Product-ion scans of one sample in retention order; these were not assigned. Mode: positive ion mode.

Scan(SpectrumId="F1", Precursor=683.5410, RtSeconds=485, MZ=np.array([110.103,119.082,148.989,184.068,197.127,223.145,235.146,279.219,286.296,295.197,305.253,308.242,313.278,321.226,324.292,335.204,337.200,340.220,349.271,351.247,353.263,354.265,355.266,357.143,370.237,370.945,377.243,383.785,395.304,396.326,405.284,435.308,438.325,495.393,608.450,681.439]), i=np.array([12,23,14,18,10,10,9,10,10,11,10,10,10,14,10,12,17,15,12,19,100,26,13,10,12,10,10,12,10,10,10,13,11,10,10,10]))

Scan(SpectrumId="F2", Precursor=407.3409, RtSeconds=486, MZ=np.array([109.100,123.082,124.998,137.077,138.092,149.011,149.134,164.107,166.082,173.100,182.080,184.070,184.104,185.075,208.074,209.107,235.118,249.023,264.264,265.269,274.166,285.261,299.190,312.160,317.157,331.207,334.295,334.332,337.206,346.231,361.265,373.350,393.312,404.836,405.337,407.339]), i=np.array([3,5,4,4,3,4,4,5,3,4,3,29,4,7,3,3,3,3,24,3,3,5,7,3,4,4,3,4,3,3,3,4,3,4,3,100]))

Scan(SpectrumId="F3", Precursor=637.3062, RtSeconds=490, MZ=np.array([150.129,211.093,214.093,282.280,286.307,304.235,307.043,309.175,313.141,332.234,335.295,337.024,337.202,343.197,345.270,349.211,351.310,387.252,387.311,392.768,393.084,423.400,449.159,453.458,495.404,525.179,526.174,543.420,581.241,582.244,582.335,583.253,603.864,634.480,635.275,637.308]), i=np.array([10,13,9,9,10,10,8,8,11,8,11,25,12,9,8,18,10,11,11,8,13,9,8,12,12,22,10,8,100,28,8,14,10,11,9,33]))

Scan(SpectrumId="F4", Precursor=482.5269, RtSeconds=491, MZ=np.array([99.094,123.040,130.096,132.017,158.122,171.040,173.021,184.073,195.123,199.052,213.157,215.083,226.250,228.118,228.223,236.028,254.282,255.274,256.256,258.277,272.298,283.307,310.312,312.291,338.079,342.303,368.324,422.248,449.353,464.529,465.359,465.509,466.526,467.420,480.433,482.528]), i=np.array([14,12,13,12,12,11,11,13,12,14,11,14,20,20,12,11,57,12,14,13,14,11,12,12,13,12,11,11,12,20,12,17,12,11,12,100]))

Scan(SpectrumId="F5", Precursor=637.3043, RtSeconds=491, MZ=np.array([148.122,164.918,173.022,198.150,218.032,222.093,252.262,264.258,270.208,270.309,278.224,286.306,297.237,333.235,337.022,337.203,337.232,338.328,343.150,360.155,379.283,381.271,382.238,387.194,393.082,394.081,422.044,434.169,469.126,525.174,526.181,581.245,582.244,582.331,635.525,637.300]), i=np.array([12,13,15,12,12,15,13,15,14,12,14,20,13,13,47,16,15,12,12,14,15,14,12,12,20,17,13,13,12,33,13,100,43,12,12,35]))

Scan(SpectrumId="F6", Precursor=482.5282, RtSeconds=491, MZ=np.array([99.090,121.062,124.044,132.103,133.081,137.062,140.066,153.066,155.013,172.118,181.080,184.064,185.078,210.078,240.141,247.201,254.281,255.280,256.262,258.275,267.271,268.264,272.300,277.213,301.140,331.217,341.306,352.317,366.315,366.411,373.324,401.356,404.353,437.315,464.506,482.531]), i=np.array([14,11,13,16,13,11,12,11,14,13,12,22,13,14,15,13,50,21,14,20,10,24,14,10,10,12,17,11,12,16,11,11,13,14,16,100]))

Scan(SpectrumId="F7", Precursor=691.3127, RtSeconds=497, MZ=np.array([127.125,140.104,168.061,181.068,184.070,184.100,185.075,194.116,212.166,221.164,250.176,265.147,266.174,307.179,319.190,326.124,339.213,349.271,353.215,363.260,371.233,377.144,393.762,421.803,423.352,452.359,476.095,519.354,533.291,552.540,561.376,564.451,619.282,689.403,689.484,691.316]), i=np.array([10,8,9,7,100,7,15,7,9,8,7,7,8,6,8,7,7,9,7,10,7,6,8,7,7,7,8,7,7,8,8,8,7,7,8,15]))

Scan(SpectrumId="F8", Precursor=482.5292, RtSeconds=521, MZ=np.array([95.125,97.102,115.081,130.085,137.129,144.083,154.121,173.022,184.072,196.132,197.108,199.069,221.111,223.185,226.250,240.231,241.221,251.089,254.282,255.287,256.252,258.272,278.247,310.341,321.208,340.221,341.307,391.320,417.320,435.302,442.298,464.511,465.521,479.366,480.550,482.529]), i=np.array([5,8,6,5,6,5,5,7,5,6,5,7,5,5,18,6,5,5,18,9,6,7,5,6,5,7,8,6,5,6,5,10,12,6,8,100]))

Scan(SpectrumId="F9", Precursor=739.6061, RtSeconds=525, MZ=np.array([97.029,171.090,184.072,185.076,186.073,287.313,378.286,380.879,381.296,382.301,383.301,385.212,498.333,599.512,602.576,603.535,682.479,683.496]), i=np.array([2,2,31,5,5,2,2,2,100,18,6,3,2,4,3,3,2,3]))

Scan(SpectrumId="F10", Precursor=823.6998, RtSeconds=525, MZ=np.array([123.080,133.083,161.089,184.070,185.073,186.075,212.079,264.268,310.267,343.261,374.227,423.343,423.438,424.342,425.353,426.754,445.200,459.371,465.334,479.263,496.595,517.350,538.589,622.398,627.597,629.584,631.607,635.561,661.598,741.566,764.590,765.836,766.562,780.567,805.541,821.588]), i=np.array([7,7,6,100,7,13,9,8,6,7,8,97,6,21,6,6,6,7,7,6,8,8,6,6,6,7,6,6,7,6,9,8,8,6,8,6]))

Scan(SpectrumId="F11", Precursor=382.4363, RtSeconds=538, MZ=np.array([95.088,105.068,109.027,110.107,116.043,121.101,123.120,130.155,131.159,135.118,145.101,146.115,147.116,158.195,159.119,173.129,177.127,179.101,182.026,184.076,187.074,201.133,205.159,209.073,214.252,225.158,228.959,242.064,297.257,320.288,323.226,324.320,326.300,349.304,380.370,382.439]), i=np.array([7,9,8,10,8,9,8,18,8,8,7,11,10,11,9,9,10,8,8,10,8,8,9,9,10,11,10,8,8,8,10,17,10,11,13,100]))

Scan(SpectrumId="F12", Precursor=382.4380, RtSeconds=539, MZ=np.array([114.094,117.066,124.042,125.127,133.099,135.114,135.139,136.077,140.066,142.123,158.185,159.114,175.139,184.071,210.150,215.136,215.256,239.178,255.100,257.225,263.235,268.297,273.299,276.063,284.114,296.337,298.277,301.288,307.183,321.307,324.221,324.321,338.383,367.337,380.332,382.439]), i=np.array([10,11,13,11,9,14,9,11,10,12,7,11,12,9,11,7,9,10,8,9,11,10,10,10,8,9,8,9,8,10,8,10,11,10,9,100]))

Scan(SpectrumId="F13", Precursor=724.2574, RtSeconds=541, MZ=np.array([117.088,121.071,127.120,129.091,143.008,148.083,149.038,181.095,183.985,184.071,185.075,186.075,201.119,255.115,267.132,306.285,319.250,335.249,337.258,339.375,357.200,385.342,522.440,542.491,542.537,543.497,577.511,665.515,666.484,667.484,668.486,683.231,684.237,685.231,686.236,720.590]), i=np.array([7,7,5,6,5,6,8,5,6,100,30,6,8,5,7,5,5,5,8,5,5,7,6,20,6,11,6,5,22,9,6,92,34,39,12,5]))

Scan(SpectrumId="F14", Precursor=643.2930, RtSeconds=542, MZ=np.array([122.092,124.075,133.085,134.067,134.094,141.125,166.087,171.100,184.071,186.075,208.000,214.070,221.137,249.149,254.249,264.263,282.267,301.146,301.215,303.151,318.125,321.167,323.180,329.237,335.332,357.203,359.234,360.329,361.266,363.222,443.368,509.179,548.288,566.267,641.503,643.291]), i=np.array([8,10,9,8,8,8,11,10,13,9,7,8,7,11,9,9,8,8,7,7,9,12,8,10,8,9,11,13,8,8,9,8,8,8,9,100]))

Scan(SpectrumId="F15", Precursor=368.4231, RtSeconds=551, MZ=np.array([96.081,97.101,99.080,105.072,107.091,109.100,117.068,121.097,124.997,137.059,137.129,139.117,159.116,163.146,184.072,185.078,186.913,225.170,227.143,235.115,236.235,250.151,255.089,264.268,265.280,278.287,297.295,319.331,324.325,337.304,338.331,342.237,352.349,353.357,366.315,368.423]), i=np.array([7,6,7,5,7,12,6,6,6,7,5,5,6,6,10,9,6,5,6,5,6,5,7,6,11,6,5,8,5,5,7,6,10,7,9,100]))

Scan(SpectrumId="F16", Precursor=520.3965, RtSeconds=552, MZ=np.array([113.060,130.096,133.081,140.145,154.115,166.118,167.108,171.930,180.095,196.124,209.151,228.195,242.268,244.264,251.085,254.244,255.248,256.246,272.297,281.279,282.279,283.274,307.259,351.366,398.375,406.306,407.389,417.253,443.305,449.420,455.336,475.359,493.465,506.534,518.341,520.400]), i=np.array([7,6,6,8,6,6,7,6,7,6,7,6,6,8,6,100,17,8,6,8,6,6,6,7,6,6,6,9,6,6,6,8,17,7,6,36]))

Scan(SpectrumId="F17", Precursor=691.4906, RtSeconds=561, MZ=np.array([109.100,118.094,121.101,124.072,161.126,172.074,184.072,244.228,254.252,255.127,261.167,264.270,277.164,279.179,282.264,284.291,301.143,302.141,311.315,347.212,392.331,393.287,413.276,451.391,469.188,481.432,490.466,491.428,498.532,508.439,539.595,548.513,549.488,550.485,687.697,691.494]), i=np.array([11,12,13,10,12,10,100,12,10,12,10,10,9,12,10,10,11,9,13,10,12,11,13,9,13,10,10,10,9,10,11,10,50,16,11,16]))

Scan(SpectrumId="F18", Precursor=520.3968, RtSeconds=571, MZ=np.array([113.140,121.029,132.103,135.079,140.142,149.030,149.132,177.949,254.246,255.247,256.244,267.154,268.156,268.258,268.297,282.272,287.317,322.192,323.195,364.283,477.361,505.763,520.397]), i=np.array([3,2,2,2,2,3,2,2,100,13,2,7,4,3,2,5,2,5,3,3,7,2,34]))

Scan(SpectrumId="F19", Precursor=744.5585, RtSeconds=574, MZ=np.array([97.099,122.094,131.084,146.979,163.149,184.071,185.074,190.170,195.002,198.047,208.137,243.213,306.270,311.311,321.242,325.278,351.255,407.273,410.472,482.314,509.569,550.441,600.504,601.506,602.517,603.535,604.537,605.548,606.550,631.592,644.320,666.481,683.497,684.508,726.562,742.566]), i=np.array([3,3,3,7,3,100,6,3,3,3,3,3,3,3,3,3,3,3,3,3,3,3,3,3,4,29,6,14,7,3,3,5,7,3,4,6]))

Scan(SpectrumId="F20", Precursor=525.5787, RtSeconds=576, MZ=np.array([97.072,109.098,142.097,151.108,168.141,175.094,193.118,206.197,238.248,254.244,254.296,255.245,255.281,256.248,256.291,257.151,268.305,269.241,271.311,272.289,279.117,282.274,282.312,283.281,321.328,323.197,402.337,467.137,478.530,506.557,507.575,511.425,522.594,523.397,523.598,525.581]), i=np.array([20,15,14,18,12,15,12,17,14,25,13,21,23,14,13,14,18,15,13,18,13,13,29,14,13,15,14,14,40,26,23,15,29,27,20,100]))

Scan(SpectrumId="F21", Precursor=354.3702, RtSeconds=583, MZ=np.array([96.079,98.984,101.080,102.091,104.979,105.068,107.087,109.100,116.106,124.998,125.093,158.148,177.158,180.173,184.071,185.075,186.085,191.136,195.098,196.099,213.099,215.075,216.064,238.106,256.114,256.260,264.266,264.306,265.272,266.281,270.280,284.289,285.297,313.212,335.223,354.371]), i=np.array([16,11,16,58,9,9,12,14,10,56,13,14,10,11,100,33,10,10,11,14,12,9,10,10,10,17,57,9,16,20,13,67,18,15,13,76]))

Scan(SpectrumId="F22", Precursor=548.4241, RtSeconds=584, MZ=np.array([148.085,167.113,222.122,237.112,250.232,254.241,254.276,260.755,261.182,268.155,270.279,275.154,282.275,283.285,296.328,340.355,362.357,370.336,375.357,389.009,405.322,424.197,452.399,487.373,489.382,492.544,501.422,502.401,504.360,507.278,515.458,532.541,545.408,546.379,546.495,548.422]), i=np.array([8,8,9,11,14,8,9,9,9,8,8,9,100,9,12,9,9,8,8,8,9,8,9,8,11,16,11,10,9,8,8,11,10,14,8,44]))

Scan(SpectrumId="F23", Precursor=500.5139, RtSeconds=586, MZ=np.array([123.115,124.086,125.093,147.099,183.132,215.126,234.189,239.223,255.240,259.281,262.279,272.288,273.289,286.310,302.136,303.908,311.352,319.291,329.283,355.142,375.330,407.259,424.371,451.317,454.397,461.262,479.487,479.529,480.536,497.369,497.544,498.312,498.396,498.444,498.547,500.517]), i=np.array([9,11,8,8,9,8,8,8,8,10,8,22,21,9,8,9,11,9,9,8,8,9,8,8,9,8,8,10,8,17,33,8,11,8,49,100]))

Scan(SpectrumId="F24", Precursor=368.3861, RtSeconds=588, MZ=np.array([112.071,116.105,121.063,123.113,129.071,130.119,134.106,149.127,150.063,158.156,179.109,179.184,180.106,184.076,185.074,209.077,210.216,230.143,238.254,240.265,253.267,256.263,257.272,265.268,271.170,283.304,284.287,285.291,297.326,301.192,312.326,314.311,322.337,324.328,366.362,368.384]), i=np.array([50,100,43,38,52,53,45,39,49,65,61,39,54,41,46,59,64,61,55,45,41,41,54,74,40,41,39,69,39,47,40,50,47,55,42,69]))

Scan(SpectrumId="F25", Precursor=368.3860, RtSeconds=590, MZ=np.array([113.104,123.045,129.051,140.142,144.137,147.122,149.132,158.158,184.072,201.111,210.092,227.107,238.131,238.257,252.269,256.263,259.945,280.294,284.067,284.291,289.078,294.321,296.288,296.333,312.136,312.322,321.250,323.216,324.321,325.324,326.351,340.225,350.338,352.355,366.312,368.384]), i=np.array([35,45,36,33,66,32,37,100,42,44,34,35,31,35,35,42,41,28,29,69,32,42,48,46,29,31,36,39,71,30,44,38,30,31,67,82]))

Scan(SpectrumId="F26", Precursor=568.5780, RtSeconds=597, MZ=np.array([103.034,131.157,132.099,137.099,139.115,199.142,201.156,211.203,215.139,216.064,216.087,235.201,256.272,265.176,275.251,278.257,282.275,283.319,286.303,296.309,300.286,301.291,311.290,320.982,334.354,372.199,422.403,425.401,436.368,494.487,510.391,531.328,551.552,565.614,566.622,568.579]), i=np.array([13,10,10,10,10,10,11,12,12,13,11,13,14,11,12,14,14,11,18,10,16,12,11,12,10,10,10,26,10,12,11,10,11,26,42,100]))

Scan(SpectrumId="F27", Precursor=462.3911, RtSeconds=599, MZ=np.array([107.084,123.038,124.084,134.101,138.053,139.106,148.980,163.068,173.079,181.092,191.175,199.187,237.105,242.284,264.261,270.316,278.108,284.285,286.303,287.337,311.284,317.194,323.359,351.214,374.324,393.183,420.341,421.344,422.348,429.288,458.822,459.448,460.384,460.424,460.480,462.387]), i=np.array([11,10,15,10,12,11,10,13,11,12,13,12,10,11,12,12,10,11,12,15,11,10,12,12,11,14,63,20,15,10,10,12,11,11,10,100]))

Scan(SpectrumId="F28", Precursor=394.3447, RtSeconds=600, MZ=np.array([95.083,109.102,118.088,124.996,149.016,150.030,154.133,172.176,184.070,186.129,190.091,192.149,193.004,197.111,206.118,214.221,226.248,251.133,252.267,264.138,265.099,265.267,269.183,277.244,280.297,284.282,295.164,319.130,319.311,333.228,335.347,339.280,359.349,366.408,379.449,394.345]), i=np.array([8,22,13,11,12,11,15,12,10,8,8,12,11,9,9,8,10,7,18,7,12,15,11,9,12,9,10,14,11,11,9,8,11,8,12,100]))

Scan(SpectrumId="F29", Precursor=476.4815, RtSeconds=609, MZ=np.array([121.103,123.113,124.086,133.065,149.091,151.117,165.107,167.039,175.073,183.055,213.082,222.215,226.248,254.243,268.264,275.152,297.220,298.166,309.347,328.286,329.302,343.231,349.848,358.234,363.184,409.418,411.174,428.279,433.404,434.327,435.350,456.380,460.484,473.360,473.389,476.480]), i=np.array([8,9,9,7,9,11,8,10,9,11,8,10,7,10,7,9,12,7,7,8,7,8,8,8,9,9,9,8,9,7,8,7,7,8,8,100]))

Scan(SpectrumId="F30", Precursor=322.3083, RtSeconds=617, MZ=np.array([97.062,99.080,107.083,110.070,124.105,125.093,134.092,137.092,151.073,162.142,173.131,177.082,193.067,199.102,235.094,239.304,240.119,264.260,277.150,277.206,278.104,279.136,281.052,281.126,281.279,320.308,322.307]), i=np.array([13,10,10,9,12,11,12,9,14,10,11,11,11,13,11,8,12,11,12,9,9,10,5,9,11,9,100]))

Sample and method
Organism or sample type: Homo sapiens
Acquired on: maXis
This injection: treatment: culture in medium at set pH; material: cystic fibrosis sputum; clinical group: cystic fibrosis; dose: pH 5.5
Project: WinCF pH Experiment Dec 2015
Repository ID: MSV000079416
